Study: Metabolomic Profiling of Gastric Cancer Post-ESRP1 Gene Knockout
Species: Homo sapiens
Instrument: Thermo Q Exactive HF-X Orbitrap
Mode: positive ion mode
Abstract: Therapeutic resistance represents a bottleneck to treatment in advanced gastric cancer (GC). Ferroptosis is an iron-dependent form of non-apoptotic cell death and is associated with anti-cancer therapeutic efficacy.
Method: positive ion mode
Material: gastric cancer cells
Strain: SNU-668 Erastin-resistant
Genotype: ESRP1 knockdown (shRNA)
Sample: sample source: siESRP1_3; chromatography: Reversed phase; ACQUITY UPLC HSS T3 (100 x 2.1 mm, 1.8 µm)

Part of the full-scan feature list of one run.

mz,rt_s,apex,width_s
804.5506,412,2.4e6,6
588.4310,412,1.8e6,34
297.8163,412,1.6e6,9
820.5232,412,1.1e6,4
315.7873,412,9.7e5,9
481.2606,412,9.7e5,11
181.8992,413,1.8e6,14
282.1976,413,8.9e5,8
311.1820,413,8.4e5,3
230.2476,413,8.3e5,7
425.1352,413,7.8e6,20
516.2947,413,1.9e6,8
282.3637,413,1.6e6,8
447.2915,413,1.3e6,17
805.5529,413,1.2e6,5
212.8387,413,1.2e6,15
275.2772,414,2.4e6,7
223.8837,414,1.4e6,11
388.1830,414,1.3e6,14
319.3030,414,1.1e6,3
439.1993,414,8.7e5,5
301.1618,414,7.8e5,5
404.2057,414,1.8e6,19
455.1642,415,1.6e6,18
95.0859,415,9.0e6,5
97.0651,415,6.6e6,4
157.1222,415,5.7e6,5
93.0703,415,4.8e6,5
167.1066,415,4.8e6,3
149.0960,415,4.3e6,6
304.2994,415,4.1e6,10
433.3854,415,3.4e6,3
131.0856,415,3.3e6,3
253.2401,415,3.1e6,5
227.2060,415,3.0e6,18
458.4196,415,2.4e6,7
97.1015,415,2.2e6,4
95.0495,415,2.1e6,5
79.0547,415,1.9e6,7
172.9562,415,1.5e6,18
289.2925,415,1.2e6,14
101.0600,415,1.1e6,9
123.0805,415,1.1e6,3
528.4974,416,1.3e7,6
91.0546,416,8.9e6,6
507.3171,416,8.6e6,4
118.0653,416,8.4e6,5
523.2915,416,4.6e6,3
551.3183,416,3.7e6,41
117.1469,416,3.4e6,27
534.3366,416,3.3e6,5
472.4354,416,3.1e6,7
112.3378,416,2.9e6,4
83.0496,416,2.7e6,5
357.2996,416,2.6e6,4
112.3402,416,2.1e6,5
525.2886,416,1.9e6,4
227.1639,416,1.7e6,3
517.3474,416,1.6e6,3
266.2434,416,1.1e6,13
362.3259,416,1.1e6,13
303.0545,416,1.1e6,4
112.5889,416,9.7e5,4
241.2215,416,4.1e6,16
550.3102,416,2.9e6,4
211.1934,416,2.4e6,11
393.2088,416,2.4e6,33
287.2212,416,2.3e6,3
594.3895,416,1.7e6,45
111.1170,416,1.6e6,6
708.6490,416,1.2e6,12
477.3229,416,1.1e6,3
609.3599,416,1.0e6,13
80.1430,416,8.9e5,3
502.3772,416,8.3e5,3
528.4619,417,8.0e6,5
359.2032,417,2.6e6,53
217.1046,417,1.7e6,6
310.2065,417,1.3e6,13
225.1958,417,1.2e6,16
111.0806,417,1.0e6,10
394.3460,417,9.1e6,3
102.1315,417,3.0e6,37
398.3258,417,1.6e6,14
474.3528,417,1.4e6,34
166.0861,417,1.2e6,8
282.3705,417,9.7e5,2
268.2633,417,7.8e5,4
703.5738,417,1.1e7,9
725.5561,417,8.7e6,11
796.5246,417,6.3e6,10
449.5451,417,1.7e6,2
780.5507,418,1.3e7,9
502.3154,418,2.2e6,15
433.2406,418,1.7e6,12
283.1509,418,1.5e6,48
372.3099,418,1.3e6,4
88.0971,418,1.1e6,18
544.3372,418,1.0e6,2
730.5361,418,1.0e6,7
